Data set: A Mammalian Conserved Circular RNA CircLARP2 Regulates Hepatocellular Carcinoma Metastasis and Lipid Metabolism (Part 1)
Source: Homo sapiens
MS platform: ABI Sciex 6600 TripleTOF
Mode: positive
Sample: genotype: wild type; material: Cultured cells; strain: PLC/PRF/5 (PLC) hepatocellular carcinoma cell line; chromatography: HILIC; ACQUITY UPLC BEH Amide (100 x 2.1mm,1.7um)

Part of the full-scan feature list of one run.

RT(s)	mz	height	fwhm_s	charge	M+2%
790	824.6141	1.3e7	8	1	29
790	586.5910	1.1e7	5	1	15
790	1314.1990	9.0e6	6	1	51
790	1452.2521	8.1e6	6	1	64
790	622.6110	6.9e6	7	1	-
790	986.7482	6.0e6	7	1	26
790	1136.8006	5.9e6	8	1	30
790	684.5683	4.5e6	8	1	-
790	690.6499	4.5e6	6	-	-
790	830.7272	3.7e6	3	-	-
790	280.2628	2.9e6	8	-	-
790	918.6938	2.9e6	9	-	-
790	598.5907	2.7e6	6	1	-
790	956.7375	2.4e6	8	1	-
790	652.6225	2.3e6	7	1	-
790	794.6059	2.3e6	14	-	-
791	1590.3044	7.2e6	5	1	47
791	1008.7306	5.3e6	6	1	-
791	968.7374	4.5e6	6	1	-
791	644.6321	4.5e6	6	1	-
792	823.6268	4.0e6	7	-	-
793	1288.1836	6.1e6	6	1	46
793	366.1388	1.9e6	9	-	-
794	584.5755	6.4e6	6	-	-
794	1262.1683	3.8e6	16	-	-
795	960.7328	2.8e7	6	1	20
795	620.5965	2.5e7	6	1	-
795	846.6717	2.4e7	10	1	12
795	801.6540	2.1e7	5	-	-
795	811.6648	1.7e7	5	1	-
795	618.6172	1.6e7	6	1	14
795	942.7226	1.6e7	6	1	19
795	668.6523	5.1e6	6	1	-
795	898.6646	5.1e6	9	1	-
795	992.7586	4.7e6	6	1	20
795	796.6175	2.9e6	12	1	-
795	675.5313	2.6e6	9	1	-
795	658.5521	2.5e6	6	1	-
795	636.6271	2.1e6	6	1	-
795	766.5717	1.8e6	4	-	-
795	920.7086	1.8e6	14	-	-
795	1005.7909	1.7e6	6	1	-
796	858.6815	4.6e6	12	1	-
796	669.5437	3.1e6	12	1	-
796	1014.7402	3.1e6	7	1	15
796	385.2729	2.1e6	10	1	-
797	865.6520	1.9e6	9	1	49
797	841.7151	2.5e6	10	1	-
798	811.6825	8.4e6	5	-	-
798	1225.8268	3.4e6	8	1	30
799	856.6773	2.7e7	10	1	-
799	822.6301	1.5e7	16	-	-
799	848.6413	6.2e6	11	-	-
799	770.6038	6.0e6	11	1	-
799	882.6932	3.8e6	15	1	21
799	1633.3389	3.4e6	6	1	58
799	878.6567	2.2e6	9	1	-
799	664.5865	1.7e6	9	-	-
800	833.7093	5.4e6	7	1	13
800	1602.3547	2.4e6	6	1	45
800	885.6365	2.4e6	8	1	-
800	872.6483	2.3e6	8	1	-
800	1203.8331	1.8e6	12	1	-
801	850.6663	1.4e7	7	-	-
801	839.6388	1.1e7	7	1	20
801	891.6532	5.0e6	9	1	-
801	764.5924	4.6e6	7	1	-
801	783.6707	2.5e6	7	-	-
801	1161.8246	2.3e6	5	-	-
801	1624.3414	1.7e6	7	1	-
802	1159.8184	7.6e6	4	-	-
802	832.6196	6.0e6	8	1	-
802	1194.8554	3.2e6	6	1	31
803	1215.7840	5.1e6	7	1	32
803	1222.8857	4.6e6	9	1	28
803	631.5265	3.7e6	9	1	-
803	657.5421	3.5e6	7	1	-
804	1184.7990	7.8e6	7	1	29
804	798.6332	4.9e6	13	1	-
804	658.6482	4.1e6	7	1	-
804	782.6038	1.7e6	9	1	-
805	1162.8168	9.9e6	7	1	26
805	1144.8058	3.0e6	7	1	22
805	820.6781	1.7e6	5	-	-
806	622.6121	1.2e7	7	1	-
806	644.5940	4.3e6	6	1	-
806	604.6015	3.4e6	9	1	-
806	678.5497	2.0e6	11	-	-
807	655.5652	1.9e6	11	1	-
807	861.6754	1.7e6	9	-	-
808	904.7143	3.5e6	8	1	20
808	924.7428	3.5e6	10	1	-
808	652.6224	2.6e6	7	1	-
808	1375.8802	2.3e6	7	1	-
808	274.2734	2.3e6	60	-	-
808	619.5822	2.0e6	8	-	-
808	578.5860	3.8e6	7	1	-
809	596.5965	1.8e7	6	1	-
809	650.6433	1.7e7	7	1	11
809	1220.7534	2.5e6	9	1	40
809	831.6983	2.0e6	10	1	-
810	878.6980	2.5e7	9	1	18
810	828.6800	2.0e7	23	1	10
810	264.2681	1.8e7	9	1	-
810	1181.8590	1.4e7	7	1	29
810	956.7379	1.3e7	8	1	20
810	1174.7566	1.2e7	8	1	34
810	834.6764	1.2e7	8	1	-
810	614.6223	1.2e7	7	1	-
810	812.6960	1.1e7	7	-	-
810	593.5969	1.0e7	6	1	9
810	944.7086	9.9e6	7	1	-
810	794.6850	8.0e6	8	1	14
810	1153.8277	6.6e6	7	1	20
810	618.5785	4.0e6	8	-	-
810	677.5462	3.8e6	11	-	-
810	1155.7728	2.0e6	6	2	-
810	310.3097	1.9e6	6	-	-
810	602.6216	1.7e6	8	1	-
811	666.6381	1.0e7	7	1	-
811	824.6468	1.0e7	9	1	-
811	786.6800	5.3e6	8	-	-
811	1226.7669	2.5e6	9	1	30
811	900.6802	2.3e6	10	1	-
811	1363.8766	2.1e6	6	1	37
812	606.6169	2.2e6	8	1	-
812	860.2724	2.1e6	6	1	76
813	832.2389	2.4e7	7	1	77
813	808.6611	1.3e7	7	1	-
813	972.7395	9.0e6	8	1	-
813	874.6644	4.9e6	8	1	-
813	678.6494	2.6e6	7	-	-
813	695.5587	1.9e6	6	1	-
814	648.6276	1.4e7	12	1	-
814	688.6200	9.0e6	8	1	11
814	1290.1999	4.3e6	5	1	42
814	918.6932	8.8e6	9	1	-
815	598.5908	1.4e7	7	1	-
815	672.5674	4.6e6	6	1	16
815	640.6221	3.2e6	7	1	-
815	814.6300	2.9e6	37	-	-
815	679.6712	2.5e6	5	1	-
815	679.5609	2.4e6	6	1	-
815	575.5010	1.8e6	15	1	-
816	846.6785	2.0e7	8	1	33
816	669.5416	1.1e7	8	1	12
816	806.6849	8.5e6	7	1	13
816	250.2524	5.7e6	9	1	-
816	824.6878	4.6e6	10	1	11
816	644.6320	3.6e6	8	1	19
816	664.5862	2.2e6	7	1	-
817	732.5886	3.7e6	8	1	-
818	802.5731	3.0e6	7	1	14
819	630.5784	2.3e7	7	1	11
819	608.5965	1.4e7	6	1	11
819	780.5866	8.3e6	8	1	-
819	572.5756	5.4e6	7	1	11
820	1022.7462	1.4e7	6	1	21
820	982.7537	8.3e6	6	1	19
820	670.6092	2.4e6	12	1	-
820	617.5848	2.3e6	3	-	-
820	1618.3363	1.9e6	4	1	66
821	618.6170	2.9e7	6	1	11
821	1000.7644	1.4e7	6	1	23
821	668.6538	1.2e7	6	1	11
821	830.7084	1.1e7	7	1	18
821	642.6173	9.2e6	6	1	-
821	658.6484	8.6e6	6	1	10
821	836.6356	6.5e6	6	1	35
821	808.6197	5.2e6	6	1	24
821	682.6097	4.8e6	6	1	17
821	600.6067	4.2e6	7	1	-
821	660.6275	2.4e6	7	1	-
821	620.5961	1.9e6	8	1	-
821	1213.8247	1.8e6	6	1	-
821	825.6844	1.7e6	6	-	-
822	676.5497	1.8e7	6	1	13
822	669.4478	2.8e6	6	1	-
822	890.6979	2.6e6	9	-	-
822	772.6566	2.4e6	11	-	-
822	1283.9593	2.0e6	4	1	-
823	653.4738	2.2e7	6	1	10
823	1207.9997	3.3e6	5	1	38
823	1234.0159	2.2e6	5	1	-
823	596.5964	1.7e6	7	1	-
823	631.4919	2.0e7	6	1	9
824	577.5157	2.8e7	6	1	-
824	803.7011	1.9e7	7	1	17
824	1012.7040	6.3e6	6	1	25
824	563.5385	4.4e6	6	1	-
824	282.2784	4.3e6	6	-	-
824	262.2524	3.5e6	4	-	-
824	1058.7011	3.1e6	5	-	-
824	393.2261	2.9e6	6	1	-
824	601.5161	2.6e6	12	1	-
824	1064.7179	2.2e6	5	1	-
824	790.6674	2.1e6	7	1	-
824	891.7010	1.7e6	8	-	-
825	634.6115	1.4e7	5	1	-
825	1019.8059	1.1e7	6	1	21
